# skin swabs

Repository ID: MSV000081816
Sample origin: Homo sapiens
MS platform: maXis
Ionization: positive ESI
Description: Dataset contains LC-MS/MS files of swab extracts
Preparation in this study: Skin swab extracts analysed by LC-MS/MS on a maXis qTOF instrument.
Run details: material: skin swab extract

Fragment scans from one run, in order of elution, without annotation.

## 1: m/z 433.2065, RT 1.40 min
(141.0683) 125; (144.0771) 137; (146.0609) 151; (164.9166) 120; (173.0789) 195; (188.0651) 222; (189.0731) 357; (205.0658) 135; (205.0985) 639; (227.0746) 106; (228.1197) 1000; (229.1304) 149; (229.7619) 41; (259.1005) 187; (391.2549) 114; (391.2892) 108; (392.0003) 110

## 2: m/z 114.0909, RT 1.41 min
(97.0629) 147; (114.0913) 1000

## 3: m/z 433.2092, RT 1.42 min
(188.0746) 430; (188.8048) 44; (205.0986) 1000; (206.1081) 209; (207.8613) 28; (227.0804) 199; (228.1190) 584; (229.1284) 197; (230.1141) 161; (249.0932) 151; (250.1078) 116; (303.1542) 102; (359.0200) 96; (382.0427) 125; (391.0895) 159; (428.7787) 116

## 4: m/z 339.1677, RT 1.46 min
(97.0802) 119; (158.0866) 36; (175.1190) 1000; (191.1185) 92; (208.1174) 113; (249.1287) 71; (309.1573) 27; (339.1691) 427

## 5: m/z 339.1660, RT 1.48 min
(130.0991) 108; (157.1046) 90; (158.0855) 95; (169.1932) 69; (175.1188) 1000; (235.1080) 75; (290.0746) 44; (295.2035) 75; (303.9801) 67; (337.1113) 140; (339.1673) 235

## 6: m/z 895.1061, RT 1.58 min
(251.0960) 151; (347.0168) 88; (363.0146) 151; (391.0012) 282; (449.9621) 241; (451.9576) 201; (467.8959) 320; (469.7950) 213; (535.2806) 144; (543.9592) 113; (561.8372) 198; (567.0323) 310; (568.2487) 198; (675.9796) 132; (676.9977) 56; (696.6891) 238; (754.9262) 188; (801.1063) 129; (808.0063) 1000; (808.0751) 157; (809.0046) 354; (809.9821) 213; (813.1268) 122; (850.0534) 486; (851.0251) 50; (893.0759) 235

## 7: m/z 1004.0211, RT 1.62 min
(342.0437) 40; (380.9413) 78; (441.9326) 90; (478.0283) 130; (592.1284) 52; (603.8806) 148; (676.9305) 116; (721.1580) 110; (837.3168) 98; (841.9592) 98; (943.9224) 82; (943.9912) 1000; (944.2418) 142; (944.9846) 124; (945.0170) 122; (945.9781) 106

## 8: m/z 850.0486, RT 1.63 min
(228.9150) 92; (256.9687) 48; (391.9299) 73; (411.1187) 44; (420.9950) 57; (452.9497) 49; (469.9836) 68; (486.0978) 57; (487.8717) 41; (507.1809) 28; (543.9556) 180; (554.4659) 24; (563.9594) 50; (596.3348) 70; (609.9492) 19; (614.9207) 67; (661.8998) 49; (672.0015) 77; (675.9921) 74; (696.0043) 59; (696.9959) 57; (699.8040) 34; (717.9902) 45; (806.5881) 24; (807.9330) 46; (807.9995) 1000; (808.2004) 11; (808.6248) 31; (808.7923) 22; (808.9898) 120; (809.0516) 90; (809.9257) 27; (810.0074) 84; (810.1063) 11; (850.0474) 619

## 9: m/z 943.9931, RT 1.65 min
(274.8123) 79; (337.1299) 108; (594.8728) 69; (603.4979) 33; (724.4057) 130; (775.6782) 125; (903.8336) 76; (943.9872) 1000

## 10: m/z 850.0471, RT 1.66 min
(214.8640) 114; (228.9097) 91; (232.9245) 162; (280.9617) 71; (305.9807) 108; (319.9370) 65; (342.7450) 108; (359.9513) 96; (408.9771) 40; (411.9378) 191; (543.9650) 131; (564.9596) 103; (592.0146) 94; (618.2588) 105; (635.9769) 126; (645.8259) 66; (675.9949) 197; (676.9926) 62; (807.9113) 54; (808.0002) 1000; (809.0142) 233; (813.0791) 34; (850.0555) 395

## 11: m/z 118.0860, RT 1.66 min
(115.6856) 112; (118.0873) 1000

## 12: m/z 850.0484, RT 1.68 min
(208.9729) 83; (216.9564) 154; (227.9226) 46; (228.1219) 72; (277.0034) 70; (429.9469) 54; (440.9742) 77; (441.9975) 21; (453.5175) 23; (453.8622) 19; (455.3152) 34; (457.9844) 76; (458.7375) 40; (458.9290) 38; (471.9644) 79; (472.9364) 76; (486.0262) 61; (506.1722) 106; (544.9630) 93; (563.9761) 100; (606.2639) 70; (636.1515) 48; (655.9592) 49; (675.9774) 96; (676.0322) 104; (749.9422) 66; (762.6312) 96; (784.9489) 41; (808.0051) 1000; (809.0175) 231; (814.0779) 23; (842.2797) 94; (848.0012) 59; (850.0456) 554

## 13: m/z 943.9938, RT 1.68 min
(241.0941) 121; (355.8657) 83; (565.9824) 106; (609.6198) 83; (635.0421) 68; (739.2024) 51; (746.7969) 95; (767.9574) 25; (809.9020) 70; (813.2054) 100; (891.9034) 78; (901.9913) 138; (924.0129) 144; (943.9955) 1000

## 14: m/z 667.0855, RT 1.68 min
(208.0885) 24; (210.9102) 40; (228.9516) 45; (248.9797) 36; (251.9300) 49; (266.9353) 45; (267.9498) 43; (269.9274) 44; (289.9464) 51; (290.9212) 31; (300.8375) 37; (334.9373) 45; (337.9657) 53; (349.1027) 24; (351.9795) 51; (391.9424) 35; (411.9797) 23; (415.9656) 41; (416.0011) 45; (453.9427) 54; (455.9954) 36; (461.9694) 38; (476.0016) 61; (477.9985) 36; (479.8635) 40; (522.7658) 38; (534.8841) 27; (540.0137) 108; (558.0168) 55; (559.0223) 42; (569.1635) 35; (622.0289) 1000; (623.0256) 203; (634.8353) 47

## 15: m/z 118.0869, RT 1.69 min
(118.0893) 1000

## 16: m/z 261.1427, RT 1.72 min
(116.0705) 147; (130.0489) 478; (132.1041) 475; (142.9343) 211; (159.0974) 453; (164.9312) 255; (185.0983) 267; (188.0609) 103; (195.0032) 117; (196.9893) 153; (198.1108) 450; (210.1057) 172; (215.1406) 231; (216.2074) 42; (223.1613) 311; (245.0924) 1000; (259.2408) 200

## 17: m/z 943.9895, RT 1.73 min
(228.1165) 221; (353.1185) 141; (459.1939) 118; (476.0757) 56; (483.9695) 143; (609.5972) 30; (621.2647) 62; (699.1324) 78; (737.2377) 187; (909.7758) 92; (943.9835) 1000

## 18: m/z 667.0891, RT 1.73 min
(229.9317) 116; (272.9226) 78; (274.9313) 74; (292.9174) 78; (309.9441) 21; (310.9344) 37; (331.9528) 75; (332.9415) 127; (333.9506) 79; (336.9601) 110; (351.9565) 146; (385.0106) 85; (393.9695) 64; (425.0410) 58; (453.7477) 54; (476.0060) 81; (539.9993) 131; (582.0320) 82; (606.9264) 50; (622.0270) 1000; (622.1176) 128; (622.8793) 27; (623.0372) 207

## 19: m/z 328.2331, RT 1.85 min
(106.0519) 260; (177.1113) 438; (212.0240) 196; (247.1217) 264; (248.1278) 143; (265.1285) 268; (267.8122) 283; (278.9562) 200; (283.1740) 1000; (285.2752) 113; (326.2115) 245; (328.2296) 208

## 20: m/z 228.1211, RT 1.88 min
(113.9674) 1000; (141.9570) 924; (165.0735) 228; (188.9126) 848

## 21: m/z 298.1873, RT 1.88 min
(119.0811) 123; (133.0830) 430; (156.0757) 95; (166.0864) 108; (177.1152) 253; (183.0719) 151; (207.1077) 147; (219.1221) 179; (227.1125) 143; (239.2348) 114; (253.1271) 1000; (254.1293) 121; (257.2326) 190; (257.2814) 125; (261.0780) 162; (278.8985) 45; (281.2361) 136; (283.1764) 512; (283.2470) 110; (296.1229) 93; (298.1893) 421

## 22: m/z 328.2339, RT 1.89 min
(113.0712) 52; (149.0658) 261; (167.0887) 265; (225.1170) 225; (247.1093) 216; (248.1066) 245; (264.9252) 131; (269.0957) 157; (283.1742) 984; (284.9613) 88; (285.2700) 108; (286.2858) 141; (295.1664) 193; (310.2026) 75; (324.1196) 190; (328.2354) 1000

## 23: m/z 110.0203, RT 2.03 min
(78.0113) 45; (87.5061) 381; (89.5064) 532; (89.5384) 464; (98.5131) 1000

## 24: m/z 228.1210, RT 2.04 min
(121.0299) 322; (169.1637) 133; (195.0652) 141; (213.0771) 188; (228.1190) 1000

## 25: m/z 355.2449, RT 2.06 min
(116.0765) 610; (133.0592) 262; (133.0818) 163; (160.0945) 950; (173.1358) 241; (181.0956) 238; (195.0698) 50; (202.0702) 202; (204.1213) 1000; (205.1271) 184; (282.0360) 145; (283.1949) 206; (292.1757) 305; (300.9790) 259; (310.1888) 869; (312.1888) 323; (327.2298) 206; (334.1854) 156; (336.1996) 163; (339.1028) 177

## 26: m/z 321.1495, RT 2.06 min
(130.0661) 264; (192.1707) 154; (239.0791) 218; (246.0153) 346; (274.1105) 179; (275.1189) 218; (279.0901) 246; (302.0255) 175; (303.0593) 261; (303.1417) 875; (304.7981) 93; (305.3650) 182; (305.7414) 129; (319.1363) 1000

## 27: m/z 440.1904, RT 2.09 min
(86.0976) 32; (171.1090) 47; (222.1274) 100; (226.1071) 308; (227.0905) 107; (228.1219) 1000; (229.0443) 25; (229.1275) 115; (235.0547) 54; (243.1120) 72; (251.1238) 100; (279.1012) 59; (313.0599) 93; (321.1473) 70; (326.1626) 44; (347.9708) 64; (355.1630) 71; (397.3332) 68; (398.1745) 90; (399.3541) 81; (401.0440) 112; (421.1800) 70; (436.2151) 113; (437.8788) 15

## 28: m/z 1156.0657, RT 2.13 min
(235.0584) 1000; (236.0576) 163; (237.0480) 75; (256.0520) 77; (286.1306) 65; (333.1162) 33; (374.4057) 20; (420.3033) 48; (449.1170) 51; (538.1530) 62; (605.1035) 47; (663.8989) 18; (716.3265) 41; (738.9421) 31; (739.4913) 66; (789.2832) 26; (866.8599) 54; (878.8687) 35; (887.7294) 25; (895.2756) 30; (897.4302) 77; (913.5111) 37; (943.9858) 222; (945.0157) 49; (970.3065) 35; (981.5430) 74; (1002.9924) 77; (1102.0891) 32

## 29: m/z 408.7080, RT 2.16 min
(113.0676) 244; (130.0848) 346; (133.0608) 359; (141.0971) 350; (150.1135) 383; (155.0841) 433; (186.1188) 244; (197.1294) 525; (225.1252) 687; (235.0484) 161; (251.0873) 281; (261.0915) 267; (270.1205) 447; (277.1539) 383; (288.1193) 230; (288.1575) 1000; (290.1209) 525; (291.2981) 166; (295.1284) 341; (301.1707) 235; (313.6689) 452; (314.1652) 392; (328.1852) 350; (349.1776) 350; (365.1785) 281; (371.9048) 74; (381.1729) 286; (391.2132) 516; (391.2779) 69; (402.1590) 309; (406.2104) 203; (407.1986) 226

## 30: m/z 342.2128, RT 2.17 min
(129.0542) 42; (130.0866) 64; (131.0441) 52; (133.0838) 142; (137.0832) 58; (141.0669) 48; (177.1147) 113; (191.0909) 207; (195.0929) 137; (200.1397) 51; (208.0784) 88; (224.9841) 39; (229.1210) 42; (235.1185) 60; (239.1563) 65; (245.0657) 44; (247.9585) 31; (251.1473) 45; (252.1552) 65; (254.1517) 37; (269.1636) 39; (279.1396) 101; (281.1771) 33; (283.1625) 51; (297.1527) 939; (298.1556) 87; (299.6747) 39; (299.9161) 23; (306.1818) 48; (323.1736) 39; (324.2074) 53; (340.1576) 59; (340.1884) 29; (342.2141) 1000

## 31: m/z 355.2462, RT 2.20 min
(96.0427) 115; (103.0387) 182; (131.0260) 41; (155.0834) 268; (160.0940) 259; (175.1206) 171; (194.1420) 268; (204.1209) 941; (228.1282) 171; (248.1563) 232; (271.2408) 235; (282.2011) 747; (293.1774) 247; (310.1862) 1000; (311.1265) 171; (311.1812) 577; (336.2010) 271; (337.2024) 168; (340.2083) 162; (341.1805) 215; (341.2261) 38; (353.1600) 168

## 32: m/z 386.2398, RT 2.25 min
(131.0684) 134; (170.0626) 190; (175.1153) 173; (176.1031) 216; (212.0299) 151; (222.1379) 48; (298.0640) 160; (326.1986) 45; (340.1928) 119; (341.1907) 490; (342.1762) 197; (350.2232) 268; (353.2157) 184; (356.1904) 140; (358.0986) 69; (368.2207) 231; (372.2579) 145; (384.1833) 71; (384.7386) 52; (386.2343) 1000

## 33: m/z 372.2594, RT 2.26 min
(103.0366) 40; (129.1031) 32; (130.0649) 37; (133.0873) 142; (159.0976) 37; (177.1121) 35; (183.1102) 38; (185.1702) 51; (195.1180) 42; (249.2383) 19; (283.1760) 64; (292.1723) 62; (323.0760) 39; (325.2141) 26; (326.2221) 31; (327.2027) 1000; (328.1996) 130; (329.2570) 46; (335.1410) 16; (336.2076) 158; (352.1593) 29; (354.2108) 170; (355.1143) 50; (355.2121) 25; (370.1422) 32; (370.2803) 43; (372.2619) 999

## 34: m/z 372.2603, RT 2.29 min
(87.0433) 26; (110.0625) 36; (133.0891) 80; (168.1334) 43; (176.1200) 46; (177.1045) 49; (188.1292) 32; (196.1317) 42; (206.0796) 50; (221.1391) 66; (235.1135) 39; (241.1580) 52; (244.1308) 35; (251.1484) 43; (292.6920) 33; (297.1541) 23; (327.2013) 938; (328.1414) 29; (328.2036) 209; (328.2493) 32; (331.6578) 11; (336.2087) 64; (354.2202) 68; (355.2088) 43; (370.0166) 21; (372.2578) 1000

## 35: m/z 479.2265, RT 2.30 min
(95.0466) 287; (95.0871) 670; (97.0649) 552; (105.0681) 322; (107.0479) 537; (111.0422) 318; (123.0748) 368; (131.0863) 441; (133.0621) 299; (135.0824) 287; (135.1141) 494; (149.0930) 375; (167.1080) 414; (174.1363) 383; (175.0779) 379; (177.0893) 563; (179.1094) 395; (187.1095) 812; (193.1251) 1000; (199.1103) 303; (201.1264) 379; (207.1370) 283; (209.1415) 330; (220.1275) 418; (225.1357) 306; (231.1689) 345; (265.1554) 621; (314.1837) 398; (332.2334) 330; (343.2131) 360; (345.2055) 398; (360.2155) 421; (373.2112) 414; (411.7444) 571; (437.2266) 295; (455.2748) 368

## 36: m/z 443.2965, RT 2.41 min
(116.0724) 141; (145.0871) 77; (159.0708) 126; (159.0956) 125; (168.1133) 134; (190.1077) 87; (197.1031) 96; (197.1359) 110; (234.1337) 87; (237.1355) 98; (248.1490) 235; (270.0285) 74; (270.0945) 109; (280.0412) 83; (284.1168) 91; (284.1649) 136; (306.0364) 83; (329.1405) 85; (336.1963) 119; (342.2346) 85; (354.2189) 105; (357.0418) 118; (357.2323) 73; (363.2133) 126; (368.7933) 72; (380.2292) 77; (385.1336) 94; (393.1594) 98; (397.2256) 100; (398.1959) 166; (398.2313) 1000; (399.2594) 153; (400.2558) 87; (427.1636) 89; (428.2527) 193; (428.8871) 90

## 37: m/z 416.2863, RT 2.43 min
(84.0435) 12; (86.0714) 15; (89.0520) 17; (103.0387) 26; (117.0740) 23; (124.1008) 15; (129.0990) 21; (133.0643) 18; (133.0849) 142; (177.1111) 32; (194.1341) 12; (201.0824) 17; (210.0890) 16; (223.1108) 14; (226.1187) 23; (243.1354) 16; (265.1687) 19; (266.1700) 19; (282.1956) 15; (283.1762) 32; (297.0352) 15; (308.2050) 15; (317.2208) 14; (323.1740) 16; (325.0719) 21; (327.2102) 23; (328.6857) 25; (329.1949) 16; (371.2286) 372; (372.2289) 117; (372.3225) 22; (373.2309) 16; (398.2388) 79; (399.1870) 13; (399.2409) 36; (416.2834) 1000

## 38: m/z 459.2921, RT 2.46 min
(110.1336) 66; (130.0636) 50; (130.0874) 74; (132.1061) 58; (160.0589) 57; (160.0966) 159; (174.1100) 397; (175.1143) 61; (175.1419) 54; (176.1281) 49; (201.1224) 49; (204.1224) 327; (218.1361) 84; (229.1487) 74; (248.1471) 110; (262.1815) 48; (264.1847) 59; (292.1807) 138; (306.1966) 64; (333.6841) 61; (336.2029) 302; (350.2174) 121; (370.2497) 65; (373.0006) 52; (379.2954) 60; (380.2242) 84; (380.2568) 68; (394.2484) 142; (412.2546) 206; (413.2484) 84; (424.2493) 90; (442.2633) 1000; (443.2681) 122; (444.2753) 71; (456.7258) 50; (459.2913) 87

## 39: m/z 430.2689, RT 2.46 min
(130.0885) 196; (133.0590) 74; (133.0881) 95; (155.0806) 76; (174.1113) 456; (175.0986) 62; (186.0854) 71; (218.1364) 525; (219.1425) 177; (228.1202) 155; (239.1452) 102; (244.0854) 60; (262.1638) 47; (284.1029) 92; (287.0345) 66; (300.1611) 54; (306.1935) 113; (316.1106) 110; (324.1868) 50; (324.9450) 68; (328.1371) 55; (339.2025) 52; (348.1360) 54; (350.1967) 54; (351.2094) 111; (370.2497) 81; (385.2027) 206; (385.2476) 53; (386.2064) 53; (388.3235) 75; (394.2420) 493; (395.2359) 70; (397.0974) 51; (412.2542) 1000; (413.2715) 94; (417.2593) 71

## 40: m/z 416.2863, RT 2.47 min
(89.0620) 26; (91.0637) 12; (117.0904) 9; (129.0942) 9; (132.0723) 8; (133.0854) 108; (134.1017) 7; (166.0616) 7; (174.0615) 10; (177.1107) 39; (178.1147) 10; (189.0421) 7; (221.1348) 12; (222.1378) 8; (223.1573) 10; (231.1136) 8; (233.1614) 8; (239.1416) 9; (263.1461) 9; (265.1682) 20; (290.9976) 7; (300.9282) 9; (309.1849) 11; (357.1789) 9; (358.2067) 9; (370.2490) 14; (371.2293) 420; (371.2954) 11; (372.2307) 63; (373.2400) 23; (398.2368) 60; (398.2695) 10; (399.1989) 8; (399.2589) 15; (414.2568) 12; (416.2858) 1000
